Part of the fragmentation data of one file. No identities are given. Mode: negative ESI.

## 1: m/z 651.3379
strong (>30%): 271.026 299.021 314.043
medium (5-30%): 149.032 243.034 255.029 270.022 285.041
weak (<5%): 101.032 121.070 136.057 164.106 165.057 192.046 199.046 201.030 208.038 215.035 223.062 225.112 227.037 242.017 244.100 257.049 356.055 431.314 555.528

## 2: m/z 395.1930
strong (>30%): 101.032 111.014 113.028 135.833 151.044 249.913
medium (5-30%): 130.088 180.073 181.821 194.163 282.773 301.042 318.134 323.740 334.289

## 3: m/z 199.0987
strong (>30%): 106.845 134.973 137.184 152.163 172.202 178.847 182.063

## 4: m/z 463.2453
strong (>30%): 255.032 256.033 257.037 283.025 284.028 285.031
medium (5-30%): 161.982 183.050 211.038 227.035 228.039 300.056
weak (<5%): 117.032 134.001 137.021 153.008 159.044 217.055 238.033 253.064 271.033 276.198 282.104 298.054 299.055 303.066

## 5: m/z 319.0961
strong (>30%): 117.033 119.050 145.035

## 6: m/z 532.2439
strong (>30%): 227.036 255.030 284.033
medium (5-30%): 229.051
weak (<5%): 135.009 143.052 151.003 159.046 185.062 187.040 195.041 197.069 199.040 200.048 211.044 213.056 239.035 241.052 267.038

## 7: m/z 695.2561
strong (>30%): 271.025 299.020 300.028 314.044
medium (5-30%): 243.030 255.031 285.041
weak (<5%): 151.007 179.005 199.045 227.035 242.027 257.050 270.035 313.044

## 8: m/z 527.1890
strong (>30%): 255.036 271.026 300.028
medium (5-30%): 151.005 163.004 227.049 243.027 284.044 323.019
weak (<5%): 107.017 121.030 134.036 148.005 149.054 179.005 197.076 199.053 251.046 254.030 293.096 299.029 306.004 346.126

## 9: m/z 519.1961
strong (>30%): 271.018 300.029
medium (5-30%): 136.016 151.041 199.042 214.025 227.022 230.024 232.050 243.025 256.035 299.013 315.053
weak (<5%): 107.017 119.052 121.029 125.025 148.022 162.036 164.018 172.054 174.029 175.037 183.043 190.032 200.047 202.023 203.072 216.021 228.041 238.039 255.031 270.057 282.014 291.086 342.110

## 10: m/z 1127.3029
strong (>30%): 315.052
medium (5-30%): 299.022 300.028 314.044 519.115
weak (<5%): 271.029

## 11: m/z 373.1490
strong (>30%): 107.033 122.065 132.047 152.073
medium (5-30%): 104.050 120.042 124.941 135.019 148.042 181.061 215.048
weak (<5%): 167.034

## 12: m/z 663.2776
strong (>30%): 119.052 149.025 163.041 190.029 223.067
medium (5-30%): 134.043 137.028 145.031 166.030 175.044 178.029 181.051 193.055 205.050 208.038 209.078 387.158 402.134 457.137
weak (<5%): 113.031 115.015 132.017 151.005 160.017 171.124 177.057 217.062 219.062 277.078 284.058 285.015 301.120 325.108 359.128 417.155 426.052
